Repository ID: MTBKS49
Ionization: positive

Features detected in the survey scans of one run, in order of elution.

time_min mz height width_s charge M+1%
14.61 383.251 2.9e1 7 - -
14.62 584.415 4.4e1 5 - -
14.63 618.418 8.2e1 11 - -
14.63 780.530 3.1e1 11 - -
14.63 650.405 2.3e1 6 - -
14.64 581.388 3.9e1 7 - -
14.65 391.278 3.7e1 18 - -
14.65 326.228 4.5e1 4 - -
14.65 242.956 4.3e1 6 - -
14.65 472.246 3.7e1 17 - -
14.65 144.984 3.1e1 10 - -
14.65 114.072 2.7e1 28 - -
14.65 736.477 2.4e1 8 - -
14.66 595.462 2.9e1 9 - -
14.66 279.243 2.9e1 5 - -
14.67 265.068 5.6e1 3 - -
14.67 634.417 3.6e1 3 - -
14.67 733.558 3.4e1 6 - -
14.67 247.216 2.5e1 5 - -
14.69 583.413 2.9e1 3 - -
14.69 223.983 2.9e1 7 - -
14.69 715.195 2.4e1 14 - -
14.70 236.161 4.7e1 5 - -
14.70 260.233 3.9e1 8 - -
14.70 295.249 2.6e1 5 - -
14.70 627.273 2.3e1 5 - -
14.71 264.862 9.7e1 8 - -
14.71 265.066 6.4e1 4 - -
14.71 294.241 5.6e1 10 - -
14.71 607.098 2.7e1 7 - -
14.72 605.098 4.2e1 7 - -
14.73 450.262 4.1e1 9 - -
14.74 779.521 4.6e1 7 - -
14.74 236.158 3.4e1 6 - -
14.75 328.243 7.2e1 6 - -
14.75 615.391 5.9e1 4 - -
14.75 311.241 4.2e1 4 - -
14.76 238.179 5.6e1 4 - -
14.76 265.257 9.1e1 7 - -
14.76 328.247 5.9e1 12 - -
14.77 633.405 5.3e1 4 - -
14.77 432.253 4.3e1 11 - -
14.77 247.231 3.5e1 4 - -
14.77 757.461 2.5e1 5 - -
14.78 472.245 3.8e1 7 - -
14.79 732.550 7.2e1 27 - -
14.79 600.414 5.3e1 10 - -
14.79 715.196 2.4e1 4 - -
14.81 284.283 6.4e1 8 - -
14.81 487.210 4.4e1 4 - -
14.81 245.876 3.9e1 6 - -
14.81 595.467 3.0e1 5 - -
14.81 242.950 2.9e1 7 - -
14.81 381.240 2.6e1 6 - -
14.81 317.209 2.5e1 5 - -
14.83 177.051 7.1e1 7 1 17
14.83 383.251 2.8e1 4 - -
14.83 738.506 2.5e1 7 - -
14.84 615.401 6.3e1 11 - -
14.84 631.402 3.4e1 4 - -
14.84 607.100 2.3e1 3 - -
14.85 617.405 5.1e1 3 - -
14.85 186.978 2.6e1 7 - -
14.86 633.410 5.6e1 9 - -
14.86 381.229 3.6e1 8 - -
14.86 313.266 2.3e1 8 - -
14.87 505.181 8.5e1 15 - -
14.87 242.953 2.9e1 5 - -
14.88 472.250 4.7e1 3 - -
14.88 631.390 3.4e1 3 - -
14.88 754.538 2.8e1 11 - -
14.88 315.189 2.6e1 10 - -
14.88 140.998 2.5e1 4 - -
14.89 715.190 3.0e1 5 - -
14.90 284.284 1.0e2 8 - -
14.90 779.521 4.4e1 4 - -
14.90 716.512 2.5e1 11 - -
14.91 732.565 6.2e1 7 - -
14.91 177.053 6.0e1 8 - -
14.91 139.985 4.6e1 14 - -
14.91 338.165 2.7e1 7 - -
14.92 609.265 1.0e2 7 1 47
14.93 748.471 8.7e1 11 1 54
14.93 182.961 7.0e1 13 - -
14.93 245.879 5.6e1 9 - -
14.93 608.266 4.9e1 7 - -
14.93 354.330 4.6e1 7 - -
14.93 336.321 2.8e1 4 - -
14.93 649.409 2.6e1 5 - -
14.93 281.241 1.0e2 6 - -
14.93 264.238 3.9e1 6 - -
14.93 736.487 2.6e1 6 - -
14.94 599.407 5.0e1 6 - -
14.94 145.955 3.4e1 19 - -
14.95 339.159 4.5e1 8 - -
14.95 707.467 2.5e1 7 - -
14.96 613.458 2.6e1 7 - -
14.97 281.245 8.3e1 7 - -
14.97 270.274 4.4e1 16 - -
14.97 570.499 3.1e1 4 - -
